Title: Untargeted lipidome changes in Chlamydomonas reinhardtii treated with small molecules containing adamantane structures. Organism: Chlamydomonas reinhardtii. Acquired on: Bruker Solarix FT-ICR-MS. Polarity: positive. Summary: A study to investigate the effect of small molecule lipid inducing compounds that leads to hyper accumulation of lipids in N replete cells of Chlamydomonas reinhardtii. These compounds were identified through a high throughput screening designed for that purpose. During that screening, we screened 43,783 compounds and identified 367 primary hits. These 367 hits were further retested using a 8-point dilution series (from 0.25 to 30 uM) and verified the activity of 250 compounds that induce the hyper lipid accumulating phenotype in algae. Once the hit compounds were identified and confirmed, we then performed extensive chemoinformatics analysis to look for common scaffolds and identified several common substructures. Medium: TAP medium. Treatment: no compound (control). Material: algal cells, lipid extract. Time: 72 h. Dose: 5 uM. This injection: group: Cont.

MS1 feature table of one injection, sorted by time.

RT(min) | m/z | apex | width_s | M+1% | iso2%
27.66 | 260.900 | 3.8e6 | 5 | - | -
27.66 | 391.809 | 2.3e6 | 13 | - | -
27.67 | 1936.410 | 5.7e6 | 10 | - | -
27.67 | 1652.933 | 5.0e6 | 27 | 73 | -
27.67 | 1637.170 | 4.2e6 | 7 | 112 | 77
27.67 | 1287.236 | 4.1e6 | 17 | 93 | -
27.68 | 787.664 | 2.1e6 | 5 | - | -
27.69 | 1445.106 | 5.6e6 | 19 | - | -
27.69 | 735.517 | 5.5e6 | 11 | - | -
27.69 | 824.653 | 4.2e6 | 7 | - | -
27.69 | 1637.064 | 3.1e6 | 9 | - | -
27.69 | 1651.827 | 2.6e6 | 13 | 114 | 85
27.69 | 1651.735 | 2.3e6 | 9 | - | -
27.69 | 787.591 | 2.0e6 | 15 | - | -
27.69 | 1456.695 | 2.0e6 | 6 | - | -
27.69 | 1316.200 | 1.8e6 | 12 | - | -
27.70 | 824.729 | 7.1e6 | 21 | 45 | 17
27.70 | 1637.272 | 6.6e6 | 11 | 106 | 70
27.70 | 1611.254 | 6.4e6 | 9 | 121 | 95
27.70 | 1636.862 | 2.9e6 | 16 | - | -
27.70 | 391.891 | 2.8e6 | 11 | - | -
27.70 | 1612.871 | 2.7e6 | 24 | - | -
27.70 | 959.700 | 2.2e6 | 20 | 61 | -
27.70 | 1638.870 | 2.2e6 | 19 | - | -
27.70 | 195.928 | 1.9e6 | 13 | - | -
27.72 | 851.746 | 6.5e6 | 6 | - | -
27.72 | 1287.163 | 2.7e6 | 7 | 89 | 48
27.72 | 411.839 | 2.6e6 | 16 | 58 | -
27.72 | 1315.266 | 2.3e6 | 15 | 86 | 56
27.72 | 1653.743 | 2.3e6 | 7 | - | -
27.72 | 898.712 | 1.9e6 | 6 | - | -
27.73 | 773.690 | 5.7e6 | 11 | 102 | -
27.73 | 260.900 | 5.7e6 | 8 | 43 | -
27.73 | 1588.368 | 5.6e6 | 16 | 100 | 68
27.73 | 1553.298 | 4.8e6 | 15 | 54 | -
27.73 | 823.600 | 4.6e6 | 26 | 49 | -
27.73 | 195.677 | 4.2e6 | 10 | - | -
27.73 | 773.661 | 4.0e6 | 13 | 103 | -
27.73 | 774.312 | 3.8e6 | 10 | 53 | -
27.73 | 1547.678 | 3.5e6 | 11 | 92 | -
27.73 | 773.810 | 3.4e6 | 11 | 104 | -
27.73 | 773.638 | 3.4e6 | 9 | 105 | -
27.73 | 1447.111 | 3.2e6 | 17 | - | -
27.73 | 1614.178 | 3.0e6 | 6 | - | -
27.73 | 1546.655 | 2.8e6 | 9 | - | -
27.73 | 260.913 | 2.8e6 | 11 | - | -
27.73 | 1639.080 | 2.3e6 | 5 | - | -
27.73 | 1552.147 | 2.1e6 | 14 | - | -
27.73 | 260.924 | 2.1e6 | 6 | - | -
27.73 | 773.781 | 1.9e6 | 9 | 99 | -
27.73 | 774.641 | 1.9e6 | 8 | - | -
27.74 | 195.924 | 4.4e6 | 10 | - | -
27.74 | 260.888 | 3.4e6 | 11 | 57 | -
27.74 | 195.679 | 3.2e6 | 6 | - | -
27.74 | 1640.285 | 2.8e6 | 16 | 66 | -
27.74 | 1589.153 | 2.1e6 | 6 | - | -
27.74 | 195.682 | 1.8e6 | 10 | - | -
27.75 | 1944.838 | 2.9e6 | 7 | - | -
27.75 | 785.595 | 2.5e6 | 18 | - | -
27.76 | 773.579 | 6.2e6 | 11 | 106 | -
27.76 | 1446.108 | 5.8e6 | 17 | - | -
27.76 | 260.905 | 5.2e6 | 8 | 63 | -
27.76 | 1552.289 | 3.7e6 | 17 | - | -
27.76 | 711.520 | 2.8e6 | 4 | - | -
27.76 | 1457.701 | 1.9e6 | 6 | - | -
27.77 | 782.475 | 5.6e6 | 5 | - | -
27.77 | 1588.245 | 2.7e6 | 9 | 115 | 69
27.77 | 825.756 | 2.3e6 | 9 | - | -
27.77 | 1553.150 | 1.8e6 | 17 | - | -
27.78 | 392.355 | 5.4e6 | 5 | - | -
27.78 | 1645.711 | 2.7e6 | 5 | 49 | -
27.78 | 1547.610 | 2.4e6 | 5 | - | -
27.78 | 1646.822 | 2.2e6 | 7 | - | -
27.79 | 711.560 | 6.8e6 | 5 | - | -
27.79 | 1644.906 | 5.7e6 | 11 | 98 | 55
27.79 | 392.345 | 3.6e6 | 14 | - | -
27.79 | 825.679 | 2.5e6 | 21 | - | -
27.79 | 646.560 | 2.5e6 | 6 | - | -
27.80 | 1936.433 | 5.7e6 | 7 | - | -
27.80 | 1614.268 | 4.2e6 | 13 | - | -
27.80 | 1923.958 | 2.9e6 | 7 | - | -
27.80 | 1644.484 | 2.9e6 | 15 | - | -
27.80 | 1613.877 | 2.1e6 | 21 | - | -
27.80 | 1641.413 | 2.1e6 | 21 | - | -
27.80 | 1475.210 | 1.9e6 | 12 | 79 | -
27.81 | 787.638 | 6.5e6 | 15 | 52 | -
27.81 | 391.379 | 4.6e6 | 4 | - | -
27.81 | 748.526 | 4.0e6 | 11 | 45 | -
27.83 | 391.877 | 4.1e6 | 14 | - | -
27.83 | 1613.122 | 3.1e6 | 3 | - | -
27.83 | 260.899 | 2.2e6 | 5 | - | -
27.83 | 784.780 | 1.8e6 | 7 | - | -
27.83 | 1615.140 | 1.8e6 | 3 | - | -
27.84 | 1940.625 | 4.6e6 | 10 | - | -
27.84 | 1613.233 | 3.4e6 | 4 | - | -
27.84 | 1640.405 | 3.3e6 | 22 | - | -
27.84 | 1645.488 | 2.8e6 | 16 | 57 | -
27.84 | 1615.247 | 2.3e6 | 3 | - | -
27.84 | 355.294 | 2.3e6 | 19 | - | -
27.84 | 392.834 | 1.9e6 | 25 | - | -
